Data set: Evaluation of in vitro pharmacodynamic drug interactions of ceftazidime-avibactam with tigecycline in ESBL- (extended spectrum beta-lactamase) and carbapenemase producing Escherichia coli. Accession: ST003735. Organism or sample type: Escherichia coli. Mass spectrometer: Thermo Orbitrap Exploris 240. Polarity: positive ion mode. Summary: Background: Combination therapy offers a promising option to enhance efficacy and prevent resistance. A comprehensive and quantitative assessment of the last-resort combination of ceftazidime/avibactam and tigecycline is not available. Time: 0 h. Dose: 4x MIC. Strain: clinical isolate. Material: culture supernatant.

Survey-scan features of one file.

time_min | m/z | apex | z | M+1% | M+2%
4.94 | 371.265 | 9.3e5 | - | - | -
4.94 | 440.214 | 8.8e5 | - | - | -
4.94 | 373.256 | 6.9e5 | - | - | -
4.94 | 608.365 | 5.9e5 | - | - | -
4.94 | 64.045 | 5.6e5 | - | - | -
4.95 | 72.081 | 2.6e6 | - | - | -
4.95 | 334.176 | 2.5e6 | 1 | 19 | -
4.95 | 154.086 | 8.3e5 | - | - | -
4.95 | 636.360 | 6.5e5 | 1 | 45 | -
4.95 | 213.077 | 5.7e5 | - | - | -
4.97 | 291.134 | 1.6e6 | 1 | 21 | -
4.97 | 197.128 | 1.4e6 | - | - | -
4.97 | 143.118 | 7.8e5 | - | - | -
4.97 | 408.188 | 7.2e5 | - | - | -
4.97 | 409.216 | 6.2e5 | - | - | -
4.97 | 388.198 | 5.9e5 | - | - | -
4.99 | 256.165 | 1.4e6 | - | - | -
4.99 | 171.113 | 1.4e6 | - | - | -
4.99 | 330.202 | 1.0e6 | - | - | -
4.99 | 427.255 | 5.4e5 | - | - | -
5.00 | 139.119 | 6.7e6 | - | - | -
5.00 | 92.110 | 3.5e6 | - | - | -
5.00 | 380.218 | 3.4e6 | 1 | 23 | -
5.00 | 492.213 | 2.2e6 | 1 | 32 | -
5.00 | 599.376 | 1.4e6 | - | - | -
5.00 | 87.093 | 1.1e6 | - | - | -
5.00 | 374.147 | 1.0e6 | - | - | -
5.00 | 642.349 | 9.1e5 | - | - | -
5.00 | 367.105 | 8.4e5 | - | - | -
5.00 | 557.296 | 7.8e5 | - | - | -
5.00 | 581.337 | 6.6e5 | - | - | -
5.00 | 563.355 | 6.5e5 | - | - | -
5.00 | 418.174 | 5.4e5 | - | - | -
5.02 | 234.149 | 5.6e6 | - | - | -
5.02 | 133.099 | 2.6e6 | - | - | -
5.02 | 254.152 | 2.5e6 | - | - | -
5.02 | 409.185 | 2.3e6 | 1 | 16 | -
5.02 | 336.192 | 2.0e6 | 1 | 18 | -
5.02 | 598.323 | 1.6e6 | 1 | 46 | -
5.02 | 591.281 | 1.5e6 | 1 | 33 | -
5.02 | 564.339 | 1.1e6 | - | - | -
5.02 | 254.173 | 8.8e5 | - | - | -
5.02 | 84.081 | 7.5e5 | - | - | -
5.02 | 254.105 | 6.6e5 | - | - | -
5.03 | 255.158 | 5.4e6 | 1 | 11 | -
5.03 | 624.382 | 2.4e6 | 1 | 33 | -
5.03 | 132.081 | 1.8e6 | - | - | -
5.03 | 132.107 | 1.4e6 | - | - | -
5.03 | 228.418 | 1.1e6 | - | - | -
5.03 | 293.161 | 7.0e5 | - | - | -
5.03 | 132.062 | 6.5e5 | - | - | -
5.03 | 237.135 | 5.3e5 | - | - | -
5.05 | 200.164 | 4.6e6 | 1 | 12 | -
5.05 | 158.117 | 3.2e6 | 1 | 13 | -
5.05 | 580.333 | 1.8e6 | - | - | -
5.05 | 160.108 | 1.2e6 | - | - | -
5.05 | 393.211 | 9.9e5 | - | - | -
5.05 | 63.541 | 7.2e5 | - | - | -
5.05 | 132.142 | 5.8e5 | - | - | -
5.05 | 469.160 | 5.5e5 | - | - | -
5.05 | 230.186 | 5.3e5 | - | - | -
5.06 | 633.360 | 2.6e6 | 1 | 44 | -
5.06 | 195.113 | 2.5e6 | - | - | -
5.06 | 725.339 | 1.7e6 | 1 | 23 | -
5.06 | 281.099 | 1.2e6 | - | - | -
5.06 | 622.344 | 5.3e5 | - | - | -
5.09 | 582.295 | 8.8e5 | 1 | 48 | -
5.09 | 673.391 | 5.7e5 | - | - | -
5.11 | 90.055 | 2.7e6 | - | - | -
5.11 | 132.123 | 1.1e6 | - | - | -
5.11 | 254.174 | 6.2e5 | - | - | -
5.12 | 302.207 | 1.5e6 | 1 | 15 | -
5.12 | 598.391 | 5.4e5 | - | - | -
5.14 | 371.240 | 2.6e6 | 1 | 20 | 9
5.14 | 390.169 | 2.0e6 | 1 | 16 | -
5.14 | 74.060 | 1.2e6 | - | - | -
5.14 | 322.176 | 8.4e5 | - | - | -
5.16 | 69.070 | 1.6e6 | - | - | -
5.16 | 276.159 | 5.2e5 | - | - | -
5.17 | 428.250 | 1.4e6 | 1 | 25 | -
5.17 | 397.255 | 1.4e6 | 1 | 21 | -
5.17 | 458.228 | 9.7e5 | 1 | 28 | -
5.17 | 117.102 | 5.4e5 | - | - | -
5.19 | 72.081 | 4.3e6 | - | - | -
5.19 | 646.391 | 1.3e6 | 1 | 49 | -
5.19 | 440.250 | 1.3e6 | 1 | 29 | -
5.19 | 708.428 | 9.2e5 | - | - | -
5.19 | 321.155 | 7.7e5 | - | - | -
5.19 | 414.235 | 6.5e5 | - | - | -
5.19 | 243.116 | 5.9e5 | - | - | -
5.20 | 118.086 | 3.8e6 | - | - | -
5.20 | 259.144 | 1.6e6 | - | - | -
5.20 | 265.112 | 1.4e6 | - | - | -
5.20 | 84.081 | 1.1e6 | - | - | -
5.20 | 687.426 | 1.0e6 | 1 | 30 | -
5.20 | 625.337 | 9.3e5 | 1 | 31 | -
5.20 | 181.097 | 9.1e5 | - | - | -
5.20 | 579.299 | 8.4e5 | - | - | -
5.22 | 240.145 | 2.2e6 | 1 | 9 | -
5.22 | 635.375 | 1.6e6 | 1 | 49 | -
5.22 | 649.391 | 1.1e6 | 1 | 40 | -
5.22 | 277.085 | 8.0e5 | - | - | -
5.23 | 595.326 | 6.2e6 | 1 | 28 | 6
5.23 | 90.055 | 2.6e6 | - | - | -
5.23 | 277.168 | 9.7e5 | - | - | -
5.23 | 398.168 | 6.7e5 | - | - | -
5.25 | 593.365 | 3.4e6 | 1 | 34 | 6
5.25 | 358.119 | 3.4e6 | 1 | 15 | 8
5.25 | 686.422 | 2.6e6 | - | - | -
5.25 | 342.145 | 1.8e6 | 1 | 18 | -
5.25 | 189.123 | 9.0e5 | - | - | -
5.25 | 639.320 | 7.5e5 | 1 | 38 | -
5.25 | 227.175 | 5.5e5 | - | - | -
5.25 | 545.311 | 5.3e5 | - | - | -
5.26 | 217.137 | 2.5e6 | 1 | 13 | -
5.26 | 245.132 | 2.4e6 | 1 | 12 | -
5.26 | 449.216 | 2.0e6 | 1 | 25 | -
5.26 | 547.326 | 1.3e6 | 1 | 27 | -
5.26 | 548.310 | 1.3e6 | 1 | 28 | -
5.26 | 299.233 | 1.2e6 | 1 | 21 | -
5.26 | 637.358 | 9.0e5 | 1 | 39 | -
5.28 | 366.202 | 1.1e6 | 1 | 26 | -
5.28 | 534.295 | 1.1e6 | 1 | 34 | -
5.28 | 256.097 | 8.4e5 | 1 | 21 | -
5.28 | 562.290 | 5.5e5 | - | - | -
5.29 | 481.265 | 3.7e6 | 1 | 31 | -
5.29 | 84.081 | 1.4e6 | - | - | -
5.29 | 361.216 | 1.3e6 | 1 | 11 | -
5.29 | 664.401 | 7.3e5 | 1 | 40 | -
5.31 | 525.302 | 1.9e6 | - | - | -
5.31 | 227.139 | 1.3e6 | - | - | -
5.31 | 433.242 | 9.4e5 | - | - | -
5.31 | 588.359 | 6.7e5 | 1 | 45 | -
5.31 | 130.086 | 6.5e5 | - | - | -
5.33 | 382.245 | 3.5e6 | 1 | 25 | -
5.33 | 625.391 | 1.0e6 | - | - | -
5.33 | 412.184 | 8.7e5 | - | - | -
5.33 | 257.186 | 5.8e5 | - | - | -
5.33 | 199.144 | 5.5e5 | - | - | -
5.34 | 213.123 | 3.1e6 | 1 | 14 | 15
5.34 | 144.102 | 1.5e6 | - | - | -
5.34 | 171.149 | 9.6e5 | - | - | -
5.34 | 218.151 | 7.6e5 | - | - | -
5.36 | 424.207 | 1.3e6 | 1 | 23 | -
5.36 | 293.113 | 9.8e5 | - | - | -
5.37 | 534.349 | 5.8e6 | 1 | 25 | 7
5.37 | 69.070 | 4.9e6 | - | - | -
5.37 | 429.270 | 2.0e6 | 1 | 24 | -
5.37 | 356.218 | 9.2e5 | 1 | 21 | -
5.37 | 610.308 | 7.0e5 | - | - | -
5.39 | 70.065 | 3.8e6 | 1 | 8 | -
5.39 | 638.422 | 2.1e6 | 1 | 32 | -
5.39 | 601.391 | 1.1e6 | 1 | 28 | -
5.39 | 580.333 | 6.0e5 | - | - | -
5.40 | 132.104 | 4.5e6 | - | - | -
5.40 | 132.106 | 2.2e6 | - | - | -
5.40 | 618.323 | 6.9e5 | 1 | 36 | -
5.42 | 182.092 | 1.4e6 | - | - | -
5.42 | 257.160 | 1.1e6 | - | - | -
5.42 | 86.107 | 5.8e5 | - | - | -
5.44 | 211.144 | 5.1e6 | 1 | 19 | -
5.44 | 546.349 | 3.8e6 | 1 | 27 | -
5.44 | 173.128 | 3.7e6 | - | - | -
5.44 | 178.086 | 2.3e6 | 1 | 11 | -
5.44 | 115.086 | 1.5e6 | - | - | -
5.44 | 577.337 | 1.5e6 | - | - | -
5.44 | 229.167 | 1.2e6 | - | - | -
5.44 | 587.375 | 6.0e5 | - | - | -
5.44 | 114.091 | 5.3e5 | - | - | -
5.45 | 340.184 | 6.7e6 | 1 | 17 | -
5.45 | 479.297 | 5.9e6 | 1 | 30 | -
5.45 | 657.378 | 5.2e6 | 1 | 31 | 5
5.45 | 92.110 | 4.7e6 | - | - | -
5.45 | 673.352 | 2.6e6 | 1 | 31 | 13
5.45 | 421.160 | 2.2e6 | 1 | 22 | -
5.45 | 691.422 | 1.3e6 | 1 | 36 | -
5.45 | 300.191 | 1.3e6 | 1 | 15 | -
5.45 | 197.128 | 1.3e6 | 1 | 13 | -
5.45 | 350.147 | 7.9e5 | - | - | -
5.45 | 228.417 | 7.9e5 | - | - | -
5.45 | 738.354 | 7.0e5 | - | - | -
5.45 | 297.155 | 5.9e5 | - | - | -
5.47 | 209.103 | 2.6e6 | 1 | 12 | -
5.47 | 453.210 | 2.6e6 | 1 | 19 | -
5.47 | 629.386 | 1.7e6 | 1 | 34 | -
5.47 | 677.407 | 1.3e6 | 1 | 38 | -
5.47 | 319.199 | 9.9e5 | - | - | -
5.48 | 132.105 | 2.3e6 | - | - | -
5.48 | 116.082 | 2.2e6 | - | - | -
5.48 | 566.321 | 1.8e6 | 1 | 22 | -
5.48 | 612.359 | 1.5e6 | 1 | 34 | -
5.48 | 437.237 | 1.4e6 | 1 | 13 | -
5.48 | 634.343 | 1.4e6 | 1 | 28 | -
5.48 | 384.158 | 1.3e6 | 1 | 22 | -
5.48 | 667.368 | 1.1e6 | 1 | 32 | -
5.48 | 366.213 | 6.9e5 | - | - | -
5.48 | 649.412 | 5.4e5 | - | - | -
5.50 | 164.070 | 3.8e6 | 1 | 11 | -
5.50 | 156.042 | 1.3e6 | - | - | -
5.50 | 596.376 | 7.5e5 | 1 | 31 | -
5.50 | 457.263 | 7.5e5 | - | - | -
5.50 | 132.123 | 6.2e5 | - | - | -
5.51 | 233.161 | 3.7e6 | - | - | -
5.51 | 574.344 | 6.1e5 | 1 | 44 | -
5.51 | 132.108 | 5.2e5 | - | - | -
5.53 | 221.092 | 6.3e5 | - | - | -
5.54 | 585.359 | 9.0e5 | 1 | 26 | -
5.54 | 86.098 | 8.9e5 | - | - | -
5.54 | 226.148 | 8.1e5 | - | - | -
5.56 | 209.128 | 5.4e6 | 1 | 14 | -
5.56 | 394.197 | 1.7e6 | 1 | 28 | -
5.56 | 227.152 | 1.2e6 | - | - | -
5.56 | 640.401 | 8.1e5 | - | - | -
5.56 | 322.176 | 7.7e5 | 1 | 26 | -
5.56 | 330.202 | 5.3e5 | - | - | -
5.58 | 490.185 | 1.4e6 | 1 | 29 | -
5.58 | 159.076 | 8.6e5 | - | - | -
5.58 | 343.234 | 7.7e5 | - | - | -
5.59 | 212.139 | 1.4e6 | 1 | 8 | -
5.59 | 467.261 | 1.1e6 | - | - | -
5.59 | 669.359 | 7.4e5 | 1 | 45 | -
5.61 | 444.212 | 5.4e6 | 1 | 25 | 4
5.61 | 511.250 | 1.6e6 | 1 | 29 | -
5.61 | 575.321 | 1.5e6 | 1 | 29 | -
5.61 | 296.162 | 5.6e5 | - | - | -
5.62 | 373.160 | 3.0e6 | 1 | 16 | -
5.62 | 596.339 | 2.3e6 | 1 | 29 | 7
5.62 | 87.100 | 1.8e6 | - | - | -
5.62 | 588.302 | 9.6e5 | - | - | -
5.62 | 589.322 | 9.6e5 | 1 | 38 | -
5.62 | 274.187 | 5.4e5 | - | - | -
5.64 | 182.081 | 1.1e6 | - | - | -
5.64 | 644.331 | 8.8e5 | 1 | 34 | -
5.64 | 344.193 | 8.2e5 | - | - | -
5.65 | 521.260 | 8.0e5 | 1 | 43 | -
5.65 | 408.213 | 7.6e5 | 1 | 25 | -
5.72 | 452.250 | 3.2e6 | 1 | 26 | -
5.72 | 255.158 | 1.0e6 | - | - | -
5.72 | 118.082 | 6.4e5 | - | - | -
5.73 | 227.102 | 4.3e6 | 1 | 11 | -
5.73 | 118.089 | 1.5e6 | - | - | -
5.73 | 358.161 | 1.1e6 | 1 | 19 | -
5.75 | 378.202 | 2.8e6 | 1 | 28 | -
5.75 | 488.319 | 2.2e6 | 1 | 18 | -
5.75 | 454.266 | 9.3e5 | 1 | 24 | -
5.75 | 257.146 | 6.5e5 | 1 | 16 | -
5.75 | 377.185 | 5.9e5 | - | - | -
5.76 | 119.083 | 6.8e5 | - | - | -
5.78 | 70.065 | 5.9e6 | - | - | -
5.78 | 216.136 | 3.1e6 | - | - | -
5.79 | 314.218 | 4.1e6 | 1 | 18 | -
5.81 | 237.123 | 4.5e6 | 1 | 15 | -
5.81 | 441.234 | 1.5e6 | - | - | -
5.82 | 215.131 | 4.1e6 | - | - | -
5.82 | 546.349 | 3.6e6 | - | - | -
5.82 | 431.297 | 3.0e6 | 1 | 23 | -
5.82 | 215.128 | 1.8e6 | - | - | -
5.82 | 329.149 | 1.5e6 | 1 | 21 | -
5.82 | 577.297 | 1.5e6 | 1 | 33 | -
5.82 | 215.182 | 1.5e6 | - | - | -
5.82 | 592.333 | 8.4e5 | 1 | 52 | -
5.84 | 216.136 | 6.1e6 | 1 | 10 | -
5.84 | 329.134 | 1.6e6 | - | - | -
5.84 | 356.158 | 1.3e6 | - | - | -
5.84 | 340.184 | 9.1e5 | - | - | -
5.84 | 320.163 | 5.2e5 | - | - | -
5.86 | 70.064 | 3.7e6 | - | - | -
5.86 | 169.133 | 1.3e6 | - | - | -
5.86 | 543.265 | 6.9e5 | - | - | -
5.87 | 72.081 | 1.9e6 | - | - | -
5.89 | 141.066 | 2.2e6 | - | - | -
5.89 | 588.359 | 1.7e6 | 1 | 31 | -
5.89 | 603.370 | 1.0e6 | 1 | 21 | -
5.89 | 447.223 | 9.8e5 | 1 | 33 | -
5.89 | 215.120 | 7.8e5 | - | - | -
5.89 | 714.354 | 6.8e5 | 1 | 32 | -
5.90 | 133.032 | 5.3e6 | - | - | -
5.90 | 374.228 | 4.4e6 | 1 | 18 | -
5.90 | 288.191 | 1.5e6 | 1 | 17 | -
5.90 | 182.081 | 1.2e6 | - | - | -
5.90 | 296.168 | 1.2e6 | - | - | -
5.90 | 502.323 | 1.2e6 | 1 | 34 | -
5.90 | 348.203 | 1.1e6 | 1 | 17 | -
5.90 | 215.098 | 7.2e5 | - | - | -
5.90 | 427.255 | 5.7e5 | 1 | 23 | -
5.92 | 500.223 | 1.5e6 | 1 | 28 | -
5.92 | 273.155 | 6.6e5 | - | - | -
5.93 | 500.307 | 1.9e6 | 1 | 26 | -
5.93 | 302.150 | 1.6e6 | 1 | 19 | -
5.93 | 566.317 | 1.5e6 | 1 | 47 | -
5.93 | 136.076 | 1.1e6 | - | - | -
5.93 | 144.102 | 9.5e5 | - | - | -
5.93 | 617.386 | 8.7e5 | 1 | 40 | -
5.93 | 352.186 | 8.2e5 | - | - | -
5.93 | 559.344 | 7.2e5 | - | - | -
5.93 | 370.173 | 7.1e5 | - | - | -
5.95 | 488.307 | 3.5e6 | 1 | 25 | -
5.95 | 495.281 | 2.3e6 | 1 | 22 | -
5.95 | 274.176 | 2.2e6 | 1 | 17 | -
5.95 | 574.344 | 1.6e6 | - | - | -
5.95 | 497.260 | 1.1e6 | 1 | 23 | -
5.95 | 611.375 | 9.9e5 | 1 | 45 | -
5.95 | 76.076 | 9.7e5 | - | - | -
5.95 | 453.270 | 7.4e5 | 1 | 19 | -
5.95 | 383.192 | 6.2e5 | - | - | -
5.95 | 312.132 | 5.9e5 | - | - | -
5.96 | 397.244 | 2.4e6 | 1 | 24 | -
5.96 | 131.118 | 1.5e6 | - | - | -
5.96 | 630.316 | 1.2e6 | 1 | 26 | -
5.96 | 547.353 | 1.0e6 | 1 | 15 | -
5.98 | 61.010 | 1.2e6 | - | - | -
5.98 | 344.145 | 8.3e5 | - | - | -
5.98 | 150.053 | 5.9e5 | - | - | -
5.98 | 217.097 | 5.3e5 | - | - | -
5.99 | 357.213 | 5.3e6 | 1 | 15 | -
5.99 | 247.101 | 1.2e6 | - | - | -
5.99 | 681.384 | 9.2e5 | 1 | 44 | -
5.99 | 247.099 | 6.9e5 | - | - | -
5.99 | 213.160 | 6.6e5 | - | - | -
5.99 | 395.169 | 6.3e5 | - | - | -
5.99 | 204.142 | 5.2e5 | - | - | -
6.01 | 102.055 | 2.7e6 | - | - | -
6.01 | 578.321 | 2.5e6 | 1 | 33 | -
6.01 | 543.313 | 1.8e6 | 1 | 32 | -
6.01 | 643.347 | 1.0e6 | 1 | 49 | -
6.01 | 603.316 | 7.2e5 | 1 | 43 | -
6.01 | 706.379 | 6.6e5 | - | - | -
6.03 | 173.128 | 6.1e6 | 1 | 10 | -
6.03 | 471.292 | 2.0e6 | 1 | 22 | -
6.03 | 358.160 | 1.5e6 | 1 | 23 | -
6.03 | 248.110 | 1.3e6 | - | - | -
6.03 | 248.108 | 1.1e6 | - | - | -
6.03 | 355.161 | 9.8e5 | - | - | -
6.03 | 376.153 | 9.2e5 | - | - | -
6.03 | 606.316 | 6.5e5 | - | - | -
6.03 | 601.264 | 6.0e5 | - | - | -
6.03 | 61.778 | 5.9e5 | - | - | -
6.04 | 699.340 | 5.6e6 | 1 | 31 | 11
6.04 | 372.156 | 5.0e6 | 1 | 21 | -
6.04 | 511.287 | 3.0e6 | 1 | 29 | 13
6.04 | 721.322 | 2.3e6 | 1 | 41 | -
6.04 | 594.312 | 6.0e5 | - | - | -
6.04 | 66.253 | 5.9e5 | - | - | -
6.06 | 61.010 | 2.4e6 | - | - | -
6.06 | 150.054 | 1.3e6 | - | - | -
6.06 | 247.104 | 1.3e6 | - | - | -
6.06 | 737.296 | 7.6e5 | 1 | 34 | -
6.07 | 552.251 | 4.9e6 | 1 | 27 | 8
6.07 | 655.314 | 2.9e6 | 1 | 31 | -
6.07 | 677.296 | 1.7e6 | 1 | 26 | -
6.07 | 532.279 | 1.7e6 | 1 | 20 | -
6.07 | 575.321 | 1.6e6 | 1 | 23 | -
6.07 | 129.102 | 9.6e5 | - | - | -
6.07 | 151.055 | 7.3e5 | - | - | -
6.07 | 628.300 | 7.3e5 | - | - | -
6.07 | 709.379 | 6.5e5 | - | - | -
6.09 | 471.281 | 6.1e6 | 1 | 23 | -
6.09 | 520.279 | 4.8e6 | 1 | 23 | -
6.09 | 344.104 | 4.2e6 | 1 | 7 | 10
6.09 | 328.130 | 1.7e6 | 1 | 23 | -
6.09 | 657.324 | 1.3e6 | 1 | 35 | -
6.09 | 611.288 | 8.8e5 | 1 | 56 | -
6.09 | 157.097 | 8.8e5 | - | - | -
6.09 | 531.295 | 8.2e5 | - | - | -
6.09 | 445.265 | 6.2e5 | - | - | -
6.09 | 549.243 | 6.0e5 | - | - | -
6.10 | 591.316 | 5.4e6 | 1 | 34 | -
6.10 | 378.202 | 3.6e6 | 1 | 23 | -
6.10 | 135.027 | 2.6e6 | - | - | -
6.10 | 151.057 | 1.8e6 | - | - | -
6.10 | 138.055 | 1.5e6 | - | - | -
6.10 | 265.154 | 1.4e6 | - | - | -
6.10 | 87.026 | 1.2e6 | - | - | -
6.10 | 613.298 | 9.8e5 | 1 | 30 | -
6.10 | 74.060 | 6.4e5 | - | - | -
6.12 | 330.202 | 5.0e6 | 1 | 15 | -
6.12 | 102.055 | 3.6e6 | 1 | 5 | -
6.12 | 134.035 | 3.2e6 | 1 | 11 | -
6.12 | 61.011 | 3.0e6 | - | - | -
6.12 | 400.186 | 1.4e6 | - | - | -
6.12 | 505.276 | 1.3e6 | 1 | 21 | -
6.12 | 519.255 | 1.1e6 | 1 | 34 | -
6.12 | 316.198 | 1.0e6 | - | - | -
6.12 | 663.370 | 9.7e5 | 1 | 47 | -
6.12 | 527.193 | 7.3e5 | - | - | -
6.12 | 226.082 | 6.6e5 | - | - | -
6.12 | 511.219 | 5.8e5 | - | - | -
6.12 | 673.298 | 5.6e5 | - | - | -
6.12 | 218.121 | 5.3e5 | - | - | -
6.13 | 308.158 | 5.4e6 | 1 | 18 | -
6.13 | 211.144 | 3.8e6 | 1 | 11 | -
6.13 | 470.297 | 2.9e6 | 1 | 25 | -
6.13 | 70.064 | 2.8e6 | 1 | 5 | -
6.13 | 593.326 | 2.7e6 | 1 | 22 | -
6.13 | 287.173 | 2.7e6 | - | - | -
6.13 | 183.149 | 2.7e6 | 1 | 13 | -
6.13 | 138.048 | 1.5e6 | - | - | -
6.13 | 667.377 | 1.4e6 | 1 | 35 | -
6.13 | 251.114 | 1.3e6 | - | - | -
6.13 | 245.149 | 1.2e6 | - | - | -
